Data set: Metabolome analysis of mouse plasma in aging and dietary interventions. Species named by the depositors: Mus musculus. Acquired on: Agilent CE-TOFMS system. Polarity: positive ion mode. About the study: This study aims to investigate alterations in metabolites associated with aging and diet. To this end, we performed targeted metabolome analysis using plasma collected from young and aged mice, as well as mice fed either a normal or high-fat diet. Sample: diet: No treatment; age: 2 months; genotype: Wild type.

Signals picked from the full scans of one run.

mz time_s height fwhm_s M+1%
55.037 2117 1.0e4 3 -
297.239 2117 2.9e3 7 -
151.095 2122 3.9e3 5 -
66.653 2123 4.4e3 3 -
67.025 2123 3.2e3 5 -
65.991 2123 9.1e3 6 -
66.380 2123 6.3e3 11 -
68.019 2123 4.0e3 6 -
107.072 2127 3.7e3 27 -
182.038 2128 2.8e3 8 -
97.171 2129 5.5e3 113 -
116.996 2130 5.4e3 9 -
165.063 2130 4.3e3 9 -
67.025 2131 3.3e3 6 -
66.479 2132 5.4e3 9 -
67.181 2132 3.2e3 7 -
66.029 2133 8.9e3 5 -
311.254 2133 4.9e3 75 -
83.149 2133 3.0e3 45 -
66.766 2134 4.1e3 3 -
151.095 2135 4.0e3 16 -
425.212 2135 6.6e3 23 -
55.037 2136 1.2e4 16 -
66.808 2137 3.8e3 6 -
182.033 2137 3.1e3 23 -
135.027 2137 2.7e3 6 -
66.343 2139 6.5e3 6 -
67.299 2141 2.7e3 9 -
84.961 2141 3.1e3 35 -
67.276 2141 3.0e3 5 -
68.022 2143 4.0e3 3 -
66.832 2144 3.8e3 9 -
425.219 2145 6.8e3 15 -
66.531 2145 5.0e3 6 -
425.212 2145 6.9e3 7 -
151.089 2145 4.2e3 13 -
297.239 2145 2.8e3 5 -
116.986 2147 4.4e3 5 -
117.010 2147 3.1e3 4 -
65.958 2148 9.3e3 4 -
68.998 2148 5.8e3 213 -
267.228 2148 2.6e3 5 -
66.024 2149 8.8e3 7 -
68.022 2149 3.8e3 11 -
66.950 2150 3.3e3 9 -
107.072 2151 3.7e3 14 -
55.037 2152 1.1e4 15 -
66.592 2155 5.0e3 6 -
385.291 2155 2.7e3 46 -
162.991 2157 4.5e3 18 -
134.997 2157 6.8e3 45 -
151.095 2157 4.0e3 10 -
67.025 2159 3.3e3 4 -
87.079 2161 2.9e3 31 -
162.990 2161 4.4e3 9 -
93.048 2161 2.6e3 6 -
66.160 2163 1.3e4 7 -
66.028 2163 8.6e3 3 -
107.072 2163 3.7e3 41 -
182.033 2163 2.8e3 8 -
116.996 2165 6.1e3 11 -
165.063 2165 4.3e3 39 -
68.019 2165 4.3e3 19 -
425.219 2166 6.6e3 7 -
66.662 2167 4.4e3 7 -
55.037 2167 1.1e4 13 -
425.212 2167 6.5e3 7 -
66.639 2167 4.4e3 4 -
64.980 2167 2.9e3 8 -
116.986 2170 4.6e3 5 -
162.995 2170 3.9e3 8 -
117.010 2170 3.1e3 5 -
83.149 2170 2.8e3 21 -
65.803 2172 1.2e4 3 -
67.242 2172 3.0e3 6 -
413.323 2173 3.8e3 127 -
135.023 2173 2.8e3 11 -
75.079 2174 6.3e3 1535 -
116.996 2175 5.5e3 8 -
64.984 2176 2.8e3 6 -
425.219 2177 6.7e3 7 -
66.399 2177 5.9e3 7 -
66.029 2178 8.8e3 10 -
165.059 2178 4.6e3 13 21
68.017 2178 4.0e3 8 -
66.361 2181 6.4e3 4 -
311.254 2181 5.1e3 25 -
55.037 2182 1.2e4 36 -
425.219 2182 6.9e3 9 26
66.549 2182 5.1e3 6 -
67.021 2182 3.3e3 5 -
66.230 2183 8.4e3 9 -
122.059 2183 5.7e3 181 -
66.606 2183 4.7e3 5 -
66.488 2185 5.5e3 5 -
66.253 2186 7.7e3 11 -
66.587 2187 4.8e3 7 -
162.995 2187 4.3e3 7 -
68.075 2189 3.1e3 6 -
162.990 2189 4.3e3 23 -
165.063 2190 4.6e3 29 -
66.196 2191 1.0e4 7 -
425.213 2191 7.0e3 7 -
66.230 2192 8.4e3 5 -
68.022 2194 4.0e3 5 -
182.033 2195 2.9e3 31 -
162.995 2197 3.9e3 7 -
107.069 2197 3.7e3 7 -
66.978 2197 3.5e3 7 -
66.230 2198 8.5e3 3 -
134.997 2198 5.2e3 5 -
151.089 2199 4.2e3 7 -
66.738 2200 3.9e3 6 -
151.095 2202 4.3e3 41 -
66.446 2203 5.8e3 5 -
135.002 2203 4.9e3 7 -
66.024 2204 9.2e3 28 -
66.662 2205 4.6e3 7 -
66.879 2207 3.8e3 5 -
134.997 2208 6.8e3 11 -
162.990 2208 5.9e3 18 -
311.260 2208 4.4e3 5 -
84.962 2208 3.1e3 92 -
66.775 2209 3.9e3 9 -
68.019 2211 4.3e3 11 -
107.069 2211 3.7e3 9 -
66.493 2211 5.2e3 7 -
66.436 2213 5.9e3 8 -
67.285 2213 2.8e3 11 -
151.095 2215 4.1e3 22 -
66.738 2215 4.0e3 11 -
68.022 2215 4.1e3 8 -
67.171 2215 3.7e3 6 -
182.033 2217 3.0e3 18 -
425.212 2217 6.8e3 12 -
87.080 2217 2.9e3 55 -
66.521 2218 5.2e3 7 -
107.072 2218 4.1e3 24 -
116.996 2220 4.5e3 3 -
165.063 2222 4.4e3 11 -
66.686 2222 4.4e3 12 -
151.089 2224 4.2e3 8 -
67.304 2224 2.7e3 10 -
153.030 2227 6.5e3 19 -
66.230 2228 8.7e3 16 -
425.219 2229 6.2e3 15 -
135.002 2229 4.9e3 4 -
66.493 2231 5.4e3 6 -
165.063 2231 4.2e3 25 -
67.162 2233 3.5e3 7 -
68.021 2235 3.8e3 7 -
66.615 2237 4.7e3 6 -
297.239 2237 3.0e3 10 -
182.033 2238 2.8e3 9 -
67.261 2238 2.7e3 5 -
153.035 2239 5.4e3 14 -
116.991 2239 5.4e3 9 -
66.964 2240 3.2e3 5 -
68.017 2241 3.6e3 10 -
62.043 2242 1.1e4 7 -
65.963 2242 9.0e3 7 -
153.031 2242 5.9e3 7 -
135.002 2243 4.8e3 7 -
151.095 2243 3.7e3 9 -
66.860 2243 3.4e3 5 -
177.018 2243 3.1e3 19 -
61.278 2243 2.7e3 3 -
97.171 2245 3.9e3 9 -
66.879 2245 3.3e3 6 -
65.813 2245 1.2e4 7 -
297.245 2245 3.1e3 5 -
195.134 2247 6.2e3 23 -
62.044 2248 1.0e4 6 -
67.237 2248 3.0e3 11 -
297.239 2248 3.0e3 3 -
297.245 2251 3.0e3 4 -
66.926 2253 3.4e3 5 -
153.035 2255 5.2e3 3 -
66.427 2255 5.7e3 5 -
66.342 2257 6.9e3 8 -
97.170 2257 4.0e3 4 -
66.907 2257 3.4e3 8 -
182.032 2259 2.8e3 9 -
67.021 2260 3.2e3 6 -
68.023 2261 3.6e3 4 -
134.997 2261 5.8e3 30 -
165.063 2261 4.5e3 25 -
162.990 2261 4.4e3 13 -
297.239 2261 2.9e3 8 -
116.996 2262 5.9e3 49 -
151.095 2263 4.2e3 42 -
66.512 2263 5.0e3 5 -
385.290 2263 2.7e3 3 -
66.955 2264 3.2e3 3 -
135.027 2265 2.8e3 7 -
107.069 2267 4.1e3 8 -
66.253 2268 7.7e3 11 -
64.018 2268 4.3e3 169 -
67.030 2268 3.3e3 3 -
66.160 2269 1.3e4 6 -
297.239 2271 3.1e3 11 23
425.219 2271 6.7e3 32 -
55.037 2272 1.1e4 77 -
66.761 2273 4.0e3 5 -
487.359 2273 2.8e3 10 -
182.038 2273 2.8e3 9 -
66.728 2274 4.2e3 4 -
151.088 2274 3.9e3 6 -
67.021 2275 3.2e3 7 -
66.230 2277 8.6e3 13 -
122.059 2279 5.1e3 88 -
87.079 2279 2.6e3 5 -
487.366 2279 3.5e3 4 -
66.253 2280 8.0e3 6 -
66.559 2281 5.4e3 5 -
162.995 2282 3.9e3 3 -
413.323 2282 3.3e3 3 -
65.836 2283 1.2e4 5 -
67.313 2283 2.7e3 5 -
97.211 2284 3.8e3 8 -
107.072 2285 3.5e3 17 -
67.021 2285 3.3e3 10 -
65.996 2285 8.7e3 6 -
66.954 2287 3.4e3 4 -
66.497 2287 5.7e3 4 -
68.019 2287 4.1e3 4 -
84.962 2287 3.5e3 63 -
66.394 2288 6.1e3 9 -
66.436 2288 5.7e3 5 -
66.258 2289 7.8e3 7 -
66.700 2289 4.1e3 5 -
153.030 2290 6.7e3 83 -
66.324 2291 6.6e3 10 -
162.991 2292 4.8e3 32 -
65.996 2294 8.8e3 3 -
67.252 2294 2.7e3 5 -
66.988 2295 3.3e3 7 -
66.394 2297 6.1e3 7 -
182.033 2297 3.5e3 12 -
107.072 2299 3.9e3 26 -
66.851 2299 3.5e3 5 -
66.230 2301 8.2e3 10 -
151.089 2301 4.2e3 6 -
66.291 2301 7.1e3 5 -
68.019 2301 4.4e3 16 -
425.220 2303 6.6e3 29 -
297.239 2304 2.8e3 4 -
66.160 2305 1.3e4 4 -
97.171 2305 6.8e3 219 -
83.149 2305 3.1e3 7 -
134.997 2306 5.8e3 31 -
135.027 2306 3.1e3 16 -
182.038 2307 2.7e3 4 -
66.029 2309 8.8e3 7 -
66.253 2309 8.5e3 5 -
55.037 2310 1.2e4 12 -
66.917 2310 3.4e3 5 -
93.052 2310 2.8e3 11 -
65.893 2311 1.0e4 13 -
67.204 2311 3.1e3 4 -
116.986 2312 4.6e3 11 -
83.149 2315 3.0e3 5 -
67.223 2315 3.0e3 3 -
258.110 2315 2.7e3 13 -
55.037 2317 1.1e4 35 -
87.081 2317 2.6e3 21 -
165.063 2319 4.5e3 27 -
64.017 2319 3.7e3 39 -
151.089 2319 4.6e3 14 -
162.991 2320 4.6e3 9 -
84.962 2320 3.1e3 15 -
68.019 2321 3.7e3 4 -
68.071 2321 3.0e3 3 -
66.024 2322 9.1e3 6 -
457.353 2324 3.3e3 319 -
165.059 2325 4.5e3 9 -
151.089 2328 4.2e3 10 -
151.095 2329 3.7e3 13 -
67.304 2329 2.7e3 5 -
369.295 2330 4.0e3 6 -
66.230 2331 8.1e3 3 -
107.072 2331 4.1e3 8 -
84.960 2331 2.7e3 13 -
66.253 2333 8.0e3 5 -
73.064 2334 6.6e3 974 -
66.160 2335 1.3e4 7 -
66.024 2335 9.3e3 4 -
66.992 2335 3.1e3 5 -
116.986 2335 2.9e3 7 -
68.071 2335 2.8e3 4 -
161.031 2336 5.4e3 8 -
83.149 2336 2.8e3 18 -
195.039 2337 1.0e4 8 -
177.007 2337 9.5e3 5 -
66.950 2339 3.3e3 5 -
112.028 2339 1.1e4 9 -
253.078 2340 6.9e3 9 23
151.060 2340 5.1e3 3 -
171.090 2341 3.0e3 9 -
311.255 2342 8.3e3 76 21
104.041 2342 2.9e3 36 -
68.022 2343 3.6e3 7 -
158.555 2343 1.2e4 27 -
297.239 2343 4.8e3 6 -
160.052 2343 3.0e3 33 -
644.013 2344 9.1e3 20 17
369.301 2344 5.6e3 281 -
107.069 2344 3.8e3 5 -
67.025 2344 3.0e3 7 -
65.837 2345 1.1e4 4 -
212.064 2345 5.7e3 29 32
385.291 2346 2.9e3 81 -
66.160 2347 1.2e4 11 -
204.582 2347 6.1e3 7 -
197.087 2347 7.9e3 26 16
210.064 2347 7.2e3 31 -
150.564 2347 7.0e3 26 -
66.437 2347 5.3e3 7 -
297.245 2347 4.7e3 21 -
66.997 2348 3.0e3 6 -
213.064 2348 2.9e3 11 -
425.213 2349 1.3e4 27 25
67.171 2349 3.0e3 7 -
229.070 2350 1.1e4 30 -
249.077 2350 4.7e3 11 -
66.212 2352 8.3e3 8 -
65.986 2352 8.3e3 5 -
66.639 2353 4.0e3 3 -
239.087 2353 2.7e3 11 -
248.086 2354 8.3e3 36 26
174.536 2354 3.6e3 20 -
240.098 2355 6.9e3 17 -
195.062 2356 4.7e3 10 -
68.022 2356 3.1e3 5 -
115.538 2356 3.1e3 5 -
239.081 2356 2.8e3 7 -
249.084 2356 2.7e3 7 -
194.072 2357 8.3e3 39 -
187.108 2358 6.4e3 12 -
151.095 2358 4.8e3 24 -
193.090 2358 3.8e3 27 -
67.025 2359 2.8e3 7 -
65.822 2359 9.8e3 7 -
328.067 2359 2.9e3 17 -
204.582 2360 5.0e3 13 -
238.084 2361 4.7e3 25 34
66.992 2361 2.9e3 4 -
115.254 2361 6.8e3 7 -
190.078 2361 4.6e3 27 -
195.064 2361 4.5e3 3 -
66.644 2361 3.6e3 7 -
66.903 2361 2.9e3 7 -
217.090 2361 2.8e3 9 -
149.118 2362 1.0e4 23 -
283.092 2362 7.3e3 21 -
204.577 2362 6.3e3 10 -
292.094 2362 5.8e3 24 21
352.584 2362 5.2e3 11 -
205.072 2362 3.2e3 26 -
185.386 2362 3.0e3 12 -
246.573 2362 2.7e3 30 -
93.438 2363 8.0e3 7 -
103.039 2363 6.9e3 25 -
288.077 2363 6.0e3 19 -
336.106 2363 4.3e3 11 36
93.349 2363 1.1e4 15 -
126.075 2363 5.8e3 29 -
289.094 2363 3.2e3 25 -
68.021 2363 3.0e3 3 -
123.067 2363 2.7e3 25 -
246.073 2364 8.1e3 10 -
97.028 2364 5.9e3 13 -
336.099 2364 4.7e3 19 26
163.126 2364 4.2e3 25 -
371.112 2364 3.9e3 21 -
290.586 2364 3.0e3 24 55
112.069 2364 2.7e3 21 -
290.079 2365 5.9e3 26 -
209.560 2365 5.3e3 25 -
66.254 2365 6.3e3 4 -
76.049 2366 1.0e4 30 -
326.120 2366 3.6e3 21 -
67.190 2366 2.7e3 5 -
146.056 2367 5.1e3 26 -
413.324 2367 4.3e3 132 -
284.102 2367 3.7e3 32 -
163.063 2368 1.2e4 27 -
372.122 2368 7.8e3 22 -
282.091 2368 6.1e3 25 -
298.082 2368 4.0e3 32 -
201.570 2368 3.4e3 23 -
66.160 2369 1.1e4 13 -
380.611 2369 5.0e3 21 -
66.296 2369 6.1e3 5 -
97.032 2369 5.2e3 7 -
317.086 2369 3.3e3 31 -
163.132 2370 3.2e3 7 -
218.049 2371 1.0e4 22 -
387.611 2371 3.9e3 19 -
195.067 2371 3.0e3 5 -
